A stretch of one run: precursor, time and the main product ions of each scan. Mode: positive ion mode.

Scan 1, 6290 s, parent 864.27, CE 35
pic 266.97 / 1968
pic 281.00 / 10000
pic 324.88 / 2222
pic 341.04 / 2111
pic 355.14 / 6992
pic 371.02 / 6357
pic 429.16 / 4260
pic 445.09 / 7759
pic 518.86 / 2996
pic 533.50 / 2363
pic 535.34 / 3147
pic 717.56 / 2394
pic 733.30 / 2517
pic 744.91 / 2227
pic 759.72 / 3560
pic 763.65 / 2164
pic 776.53 / 3420
pic 803.75 / 2069
pic 814.24 / 2151
pic 819.58 / 3743
pic 828.55 / 4868
pic 845.41 / 4290

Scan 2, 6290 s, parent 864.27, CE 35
pic 267.45 / 6167
pic 281.16 / 6797
pic 319.11 / 4116
pic 343.22 / 3828
pic 355.08 / 9067
pic 356.04 / 10000
pic 371.17 / 7402
pic 445.13 / 9458
pic 445.96 / 4368
pic 503.07 / 3779
pic 639.94 / 3308
pic 661.24 / 4038
pic 751.57 / 4502
pic 769.62 / 3259
pic 783.47 / 4534
pic 788.20 / 3618
pic 797.65 / 4165
pic 801.12 / 3804
pic 815.43 / 8926
pic 820.74 / 4285
pic 846.36 / 8037
pic 847.18 / 7051

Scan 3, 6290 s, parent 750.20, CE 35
pic 310.64 / 1587
pic 421.21 / 1649
pic 572.05 / 1503
pic 587.08 / 2217
pic 589.66 / 1755
pic 591.26 / 1617
pic 633.40 / 2041
pic 660.35 / 2103
pic 661.26 / 1726
pic 663.08 / 2498
pic 675.43 / 2507
pic 679.11 / 1519
pic 683.45 / 2864
pic 686.93 / 2698
pic 690.57 / 3359
pic 700.63 / 7012
pic 703.34 / 2864
pic 705.28 / 4724
pic 713.28 / 3081
pic 718.61 / 3855
pic 731.42 / 10000
pic 732.33 / 9224

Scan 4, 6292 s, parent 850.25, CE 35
pic 351.26 / 4255
pic 416.99 / 3638
pic 431.60 / 6118
pic 447.36 / 4363
pic 503.09 / 4536
pic 517.41 / 7461
pic 537.68 / 6040
pic 545.65 / 3762
pic 589.86 / 3530
pic 600.28 / 3975
pic 625.75 / 4839
pic 635.39 / 3418
pic 647.05 / 4407
pic 689.38 / 7031
pic 729.56 / 5059
pic 733.59 / 4841
pic 786.57 / 10000
pic 787.30 / 3740
pic 789.81 / 6147
pic 809.82 / 3381
pic 831.38 / 5908
pic 832.54 / 6978

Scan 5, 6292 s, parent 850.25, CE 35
pic 398.98 / 2800
pic 449.78 / 3337
pic 461.09 / 3079
pic 482.88 / 3423
pic 506.98 / 3613
pic 563.37 / 2817
pic 613.75 / 3484
pic 635.35 / 3152
pic 645.87 / 3091
pic 669.67 / 3035
pic 677.84 / 2998
pic 678.79 / 4873
pic 717.94 / 3289
pic 733.25 / 3210
pic 739.28 / 3564
pic 765.62 / 4248
pic 783.67 / 7046
pic 791.77 / 4634
pic 792.70 / 2876
pic 801.34 / 10000
pic 802.89 / 2686
pic 832.66 / 8389

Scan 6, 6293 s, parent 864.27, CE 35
pic 251.03 / 2703
pic 267.03 / 5220
pic 281.12 / 5386
pic 325.10 / 2012
pic 340.83 / 4153
pic 355.13 / 8652
pic 370.86 / 6016
pic 429.11 / 5967
pic 444.96 / 8872
pic 503.33 / 3352
pic 517.50 / 2411
pic 557.52 / 1851
pic 617.43 / 3206
pic 692.54 / 2517
pic 761.24 / 2231
pic 789.53 / 3149
pic 790.48 / 3027
pic 796.46 / 3218
pic 803.77 / 2522
pic 817.34 / 2047
pic 845.47 / 10000
pic 846.43 / 2632

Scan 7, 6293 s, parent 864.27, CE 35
pic 268.09 / 2025
pic 281.15 / 5552
pic 282.13 / 3479
pic 341.18 / 4517
pic 355.17 / 10000
pic 356.09 / 5981
pic 444.34 / 2690
pic 445.41 / 4490
pic 501.30 / 1976
pic 538.79 / 1876
pic 679.64 / 4055
pic 707.27 / 3523
pic 731.59 / 2183
pic 762.68 / 2705
pic 783.51 / 2634
pic 790.73 / 4243
pic 805.52 / 1802
pic 814.93 / 2598
pic 815.58 / 4924
pic 846.75 / 7114
pic 847.72 / 4563
pic 864.50 / 2576

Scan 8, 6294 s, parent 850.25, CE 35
pic 373.31 / 3840
pic 389.35 / 3225
pic 420.38 / 4868
pic 421.26 / 4834
pic 453.59 / 3457
pic 487.43 / 3586
pic 497.35 / 2966
pic 509.30 / 7041
pic 533.44 / 3311
pic 535.97 / 3521
pic 613.47 / 3594
pic 622.05 / 4924
pic 642.67 / 4910
pic 659.78 / 4431
pic 733.38 / 5312
pic 789.60 / 6948
pic 790.28 / 2944
pic 791.48 / 6436
pic 800.42 / 8545
pic 815.00 / 3945
pic 831.65 / 10000
pic 832.73 / 8218

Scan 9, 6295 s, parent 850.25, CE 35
pic 281.35 / 3115
pic 342.08 / 4175
pic 429.74 / 4517
pic 503.37 / 3774
pic 509.37 / 4719
pic 531.22 / 3230
pic 583.23 / 3792
pic 643.31 / 3418
pic 732.74 / 4250
pic 746.77 / 3975
pic 765.70 / 8628
pic 769.25 / 3030
pic 783.70 / 4490
pic 787.50 / 3682
pic 790.47 / 5205
pic 792.71 / 3064
pic 801.55 / 6279
pic 804.54 / 5591
pic 805.75 / 4514
pic 816.44 / 3052
pic 832.75 / 10000
pic 833.65 / 3235

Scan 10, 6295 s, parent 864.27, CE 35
pic 251.10 / 2935
pic 267.13 / 4724
pic 281.14 / 5029
pic 297.52 / 1880
pic 325.10 / 2301
pic 339.20 / 1833
pic 341.09 / 2830
pic 355.12 / 10000
pic 371.19 / 4204
pic 415.29 / 1786
pic 428.88 / 1870
pic 444.99 / 4583
pic 502.89 / 1932
pic 691.22 / 1412
pic 705.74 / 2439
pic 785.33 / 1538
pic 789.70 / 2681
pic 796.48 / 2463
pic 803.56 / 2590
pic 805.67 / 1364
pic 819.47 / 2168
pic 845.50 / 2402

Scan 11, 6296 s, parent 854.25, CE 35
pic 377.19 / 4307
pic 425.43 / 3225
pic 433.19 / 2668
pic 506.43 / 2678
pic 534.39 / 2930
pic 547.55 / 5308
pic 551.56 / 4414
pic 606.70 / 2296
pic 661.23 / 2487
pic 679.12 / 1973
pic 690.13 / 1935
pic 728.51 / 2130
pic 735.62 / 2352
pic 786.74 / 2676
pic 792.03 / 3259
pic 795.67 / 10000
pic 804.26 / 2019
pic 809.49 / 2502
pic 817.88 / 2800
pic 821.42 / 4360
pic 835.03 / 2090
pic 835.72 / 6880

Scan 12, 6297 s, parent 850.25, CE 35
pic 435.31 / 1859
pic 437.43 / 2197
pic 497.44 / 2012
pic 509.32 / 2267
pic 546.98 / 1993
pic 582.95 / 2424
pic 593.33 / 1853
pic 633.59 / 2581
pic 636.44 / 2712
pic 645.56 / 3018
pic 703.39 / 1742
pic 723.62 / 4846
pic 733.61 / 1792
pic 744.76 / 2974
pic 751.93 / 2322
pic 782.30 / 2024
pic 791.78 / 5151
pic 803.48 / 1757
pic 815.80 / 2915
pic 831.18 / 4221
pic 832.32 / 10000
pic 833.32 / 2141

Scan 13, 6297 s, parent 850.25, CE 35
pic 344.92 / 4307
pic 431.45 / 4319
pic 449.21 / 3921
pic 573.99 / 4197
pic 584.33 / 3503
pic 619.49 / 4062
pic 621.28 / 5986
pic 629.69 / 4292
pic 637.00 / 6113
pic 644.76 / 5137
pic 661.61 / 4832
pic 713.37 / 5405
pic 769.54 / 7461
pic 783.75 / 5693
pic 787.68 / 4150
pic 791.50 / 4177
pic 801.51 / 10000
pic 815.55 / 7422
pic 819.61 / 4111
pic 823.97 / 5293
pic 832.27 / 6260
pic 833.52 / 6313

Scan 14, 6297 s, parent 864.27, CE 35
pic 250.94 / 1614
pic 266.89 / 4983
pic 280.84 / 4688
pic 282.10 / 2773
pic 341.02 / 3687
pic 355.10 / 10000
pic 356.04 / 5547
pic 371.07 / 4563
pic 371.89 / 2207
pic 428.88 / 1685
pic 429.93 / 2844
pic 445.17 / 2705
pic 461.14 / 1677
pic 648.91 / 1769
pic 701.55 / 1763
pic 743.38 / 2424
pic 760.48 / 1689
pic 801.38 / 2261
pic 804.93 / 2214
pic 815.58 / 2908
pic 819.65 / 3010
pic 846.72 / 4316

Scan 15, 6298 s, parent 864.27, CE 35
pic 251.09 / 2686
pic 268.98 / 3789
pic 281.07 / 6812
pic 282.21 / 2576
pic 283.00 / 4236
pic 298.37 / 2776
pic 340.95 / 5503
pic 355.07 / 10000
pic 356.08 / 3962
pic 357.19 / 5830
pic 370.96 / 4070
pic 371.96 / 5049
pic 430.01 / 4172
pic 430.92 / 3374
pic 444.86 / 2457
pic 518.97 / 3799
pic 689.22 / 2466
pic 718.48 / 3525
pic 779.40 / 4524
pic 805.59 / 3599
pic 847.67 / 5742
pic 848.73 / 4895

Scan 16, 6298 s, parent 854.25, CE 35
pic 320.77 / 3201
pic 359.18 / 2859
pic 377.18 / 3850
pic 403.07 / 2949
pic 429.29 / 3577
pic 547.61 / 4121
pic 551.03 / 3210
pic 655.46 / 2817
pic 665.65 / 6548
pic 672.81 / 5552
pic 721.22 / 2961
pic 763.92 / 3127
pic 779.32 / 3594
pic 793.55 / 7466
pic 795.60 / 6377
pic 804.39 / 5332
pic 818.69 / 3110
pic 821.34 / 3179
pic 822.72 / 5273
pic 835.59 / 10000
pic 836.33 / 5449
pic 836.94 / 4534

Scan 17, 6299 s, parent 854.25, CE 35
pic 309.03 / 3905
pic 409.07 / 3072
pic 441.25 / 10000
pic 449.31 / 3715
pic 473.71 / 6131
pic 523.63 / 3950
pic 531.42 / 5256
pic 607.26 / 5349
pic 629.27 / 3770
pic 675.64 / 3153
pic 681.39 / 4744
pic 690.58 / 4116
pic 718.53 / 3806
pic 729.33 / 4158
pic 750.67 / 3700
pic 754.63 / 6023
pic 790.56 / 3733
pic 793.46 / 6005
pic 794.63 / 7479
pic 818.47 / 4206
pic 825.04 / 4079
pic 835.56 / 4693

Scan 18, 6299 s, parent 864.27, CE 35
pic 269.10 / 1975
pic 281.12 / 5420
pic 283.12 / 2291
pic 340.91 / 3691
pic 355.09 / 10000
pic 355.98 / 4353
pic 356.95 / 3145
pic 371.09 / 4326
pic 428.96 / 2690
pic 444.94 / 2437
pic 445.93 / 3030
pic 447.03 / 2690
pic 502.75 / 1683
pic 505.01 / 2407
pic 519.78 / 3066
pic 621.47 / 1929
pic 636.28 / 1935
pic 691.44 / 2269
pic 762.24 / 1882
pic 829.65 / 1868
pic 847.56 / 3679
pic 848.63 / 2328

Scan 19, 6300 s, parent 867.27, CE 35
pic 269.14 / 3713
pic 355.02 / 7852
pic 355.87 / 5938
pic 357.01 / 10000
pic 358.14 / 6577
pic 366.62 / 3716
pic 371.10 / 3501
pic 372.06 / 5967
pic 373.07 / 4272
pic 429.71 / 4036
pic 431.60 / 4275
pic 444.98 / 3530
pic 446.91 / 4299
pic 496.13 / 3674
pic 565.12 / 6069
pic 743.42 / 3313
pic 745.17 / 3149
pic 767.35 / 3315
pic 803.43 / 3542
pic 813.40 / 4556
pic 816.48 / 4856
pic 848.97 / 3992

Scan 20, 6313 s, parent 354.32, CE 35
pic 128.96 / 237
pic 295.11 / 683
pic 309.15 / 116
pic 313.12 / 10000
pic 313.93 / 119
pic 317.90 / 129
pic 326.14 / 208
pic 330.34 / 205
pic 331.09 / 4531
pic 336.10 / 257
pic 345.17 / 126
pic 354.13 / 104

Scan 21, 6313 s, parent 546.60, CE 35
pic 294.32 / 1163
pic 296.34 / 10000
pic 297.38 / 1528
pic 417.03 / 414
pic 427.30 / 385
pic 456.66 / 527
pic 479.85 / 411
pic 482.51 / 533
pic 486.21 / 711
pic 499.92 / 1088
pic 500.73 / 1913
pic 503.05 / 1069
pic 504.91 / 1899
pic 517.15 / 453
pic 518.32 / 676
pic 519.38 / 635
pic 525.46 / 668
pic 527.99 / 1556
pic 529.02 / 2761
pic 537.05 / 627
pic 537.71 / 1251
pic 546.64 / 2964

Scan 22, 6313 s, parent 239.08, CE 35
pic 130.00 / 137
pic 160.96 / 390
pic 195.02 / 111
pic 197.19 / 120
pic 197.88 / 325
pic 211.07 / 132
pic 221.01 / 10000
pic 222.12 / 122
pic 239.07 / 202

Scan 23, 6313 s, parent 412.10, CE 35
pic 173.96 / 836
pic 238.06 / 191
pic 265.00 / 316
pic 303.13 / 267
pic 341.09 / 101
pic 366.10 / 2739
pic 367.17 / 412
pic 368.15 / 284
pic 370.30 / 242
pic 371.15 / 152
pic 384.16 / 263
pic 394.08 / 10000
pic 395.10 / 2778
pic 396.11 / 204
pic 397.08 / 111
pic 412.21 / 434

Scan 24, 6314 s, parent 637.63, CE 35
pic 296.31 / 5933
pic 324.40 / 9326
pic 381.44 / 2524
pic 534.34 / 2659
pic 582.98 / 3228
pic 592.00 / 4282
pic 594.30 / 2150
pic 595.83 / 10000
pic 598.37 / 2959
pic 601.10 / 2169
pic 608.75 / 3542
pic 610.05 / 4463
pic 614.20 / 4763
pic 615.32 / 2776
pic 616.37 / 2443
pic 617.16 / 2401
pic 618.25 / 5522
pic 619.34 / 7974
pic 620.34 / 7427
pic 623.48 / 1956
pic 625.56 / 3391
pic 628.00 / 5059

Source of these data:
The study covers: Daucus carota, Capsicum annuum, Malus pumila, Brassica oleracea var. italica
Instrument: LTQ-FT (Thermo Fisher Scientific)
Sample: organism: Daucus carota; tissue: root; isolate: KDRI2022_SE62_KP003
Dataset: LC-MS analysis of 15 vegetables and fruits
